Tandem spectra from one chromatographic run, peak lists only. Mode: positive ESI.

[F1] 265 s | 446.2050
446.2061	999
428.1955	254
418.2104	88
411.1745	12
411.1170	12
410.1870	20
400.2010	105
393.1087	10
389.1840	15
385.1896	18
383.1729	22
372.2055	12
365.1212	10
355.1806	15
345.1592	13
343.1793	15
335.1738	92
333.1584	205
329.1638	12
317.1628	44
305.1631	10
305.1270	32
277.1318	22
210.0902	14
194.0955	21
182.0956	81
180.0799	19
170.0956	14
158.0955	37
156.0803	17
144.0800	36
136.0750	91
126.0909	12
124.0751	81
108.0803	18
103.0748	15

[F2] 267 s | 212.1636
212.1634	609
195.1370	556
177.1266	108
170.1167	45
159.1161	55
149.1318	59
142.1220	29
135.1161	40
135.0797	48
133.1005	41
131.0849	32
125.0954	46
117.0692	28
111.0799	23
109.1007	188
107.0850	71
97.1006	52
97.0644	999
95.0850	42
93.0695	68
87.0437	104
85.0645	32
83.0852	37
81.0696	70
79.0540	34

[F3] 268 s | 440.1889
423.1699	544
423.1212	274
405.1549	999
405.1127	363
387.1891	284
387.1405	670
377.1611	377
377.1162	226
369.1305	214
363.1434	158
359.1476	482
359.1101	215
345.1320	306
343.1529	178
341.1371	290
331.1521	156
327.1203	182
317.1371	236
313.1416	220
313.1044	160
299.1259	312
295.1323	175
289.1057	177
285.1468	155
285.1161	158
273.1104	181
271.1310	211
269.1155	171
257.1170	193
253.1213	206
243.1010	173
239.1054	186
229.1210	167
211.1120	159
163.0753	163
159.0798	158

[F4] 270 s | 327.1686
327.1685	999
311.1374	17
310.1382	16
309.1586	22
309.1225	37
299.1735	430
298.1418	376
297.1394	15
295.1418	14
295.1067	25
291.1187	12
282.1468	46
272.1626	16
270.1474	150
267.1115	13
208.1108	15
189.0896	15
182.0952	12
170.0594	19
160.0751	12
158.0594	17
144.0797	29
130.0647	15
123.0796	11
121.0644	13
109.0640	11
81.0696	11

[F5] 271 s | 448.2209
448.2209	999
430.2105	311
420.2240	8
416.1973	12
412.2003	60
402.2156	54
401.1841	9
388.1994	7
385.1902	13
384.2059	7
373.1889	16
345.1949	6
335.1736	77
319.1783	23
317.1634	46
307.1418	13
281.1263	7
277.1320	7
248.1261	7
199.0851	6
194.0954	23
182.0955	64
180.0797	15
174.0902	7
162.0906	7
158.0957	45
156.0802	8
144.0801	24
140.1062	9
138.0908	7
136.0750	128
126.0906	21
124.0751	37
110.0958	8
108.0802	32

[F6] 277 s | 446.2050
446.2053	999
428.1952	267
418.2105	87
410.1848	21
401.1853	9
400.2004	109
389.1851	14
385.1901	20
383.1736	17
382.1912	10
372.2061	10
357.1951	9
355.1788	14
345.1577	12
343.1795	12
335.1736	94
333.1581	215
329.1635	11
317.1629	44
315.1492	12
305.1632	13
305.1272	33
277.1317	21
210.0903	14
199.0860	10
194.0955	24
182.0955	84
180.0799	17
170.0954	12
158.0957	31
156.0803	16
144.0801	37
136.0750	95
126.0907	14
124.0751	85
108.0803	20

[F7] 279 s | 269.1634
269.1634	999
251.1529	363
251.1272	20
251.0898	16
240.1376	13
240.1010	129
237.1378	15
234.1269	132
233.1164	17
222.1270	428
210.1271	12
209.1189	45
208.1113	326
207.1035	11
205.1220	15
198.1266	20
191.1057	22
191.0690	19
177.0903	17
173.0953	17
163.0749	14
149.0954	13
145.1006	13
144.0801	16
135.0796	15
119.0851	13

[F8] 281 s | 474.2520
456.1963	62
439.1609	29
438.1822	29
421.1450	32
289.1324	34
249.1313	20
235.1149	27
207.1211	20
172.0751	29
161.0804	104
158.0957	38
147.1008	30
147.0644	52
144.0800	42
133.0855	47
131.0693	24
117.0541	999
103.0748	64
103.0385	489
89.0594	54
87.0438	84

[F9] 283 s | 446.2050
446.2052	999
428.1949	273
418.2102	92
417.1800	12
414.1428	51
410.1851	22
400.2003	110
389.1844	15
385.1902	20
383.1735	20
372.2076	9
355.1783	18
345.1583	13
343.1789	16
335.1736	100
333.1580	225
329.1631	12
317.1626	45
315.1472	17
305.1633	15
305.1270	31
277.1313	21
210.0906	15
208.0744	9
199.0853	12
194.0953	29
182.0955	95
180.0799	25
170.0954	13
158.0957	38
156.0802	21
144.0801	35
136.0750	119
126.0908	17
124.0751	92
108.0802	19

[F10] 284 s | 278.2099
278.2098	999
260.1999	21
260.1603	13
260.0915	8
186.1479	224
172.1147	16
116.0524	15
91.0538	412

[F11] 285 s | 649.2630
649.2637	999
329.1480	656
311.1372	251
190.1216	34
176.0697	81

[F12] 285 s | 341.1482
341.1480	999
324.1201	35
323.1380	58
323.1026	18
313.1527	648
312.1209	803
309.1208	18
296.1261	60
286.1421	48
284.1266	200
252.1013	23
170.0593	43
158.0588	16
144.0797	17
130.0647	16

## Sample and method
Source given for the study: environmental samples
Instrument: Q Exactive
Extract: solid phase extraction (PPL), methanol
Method: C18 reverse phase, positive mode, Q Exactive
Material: soil dissolved organic matter
Setting: Amazon rain-forest soil
Dataset: Soil DOM
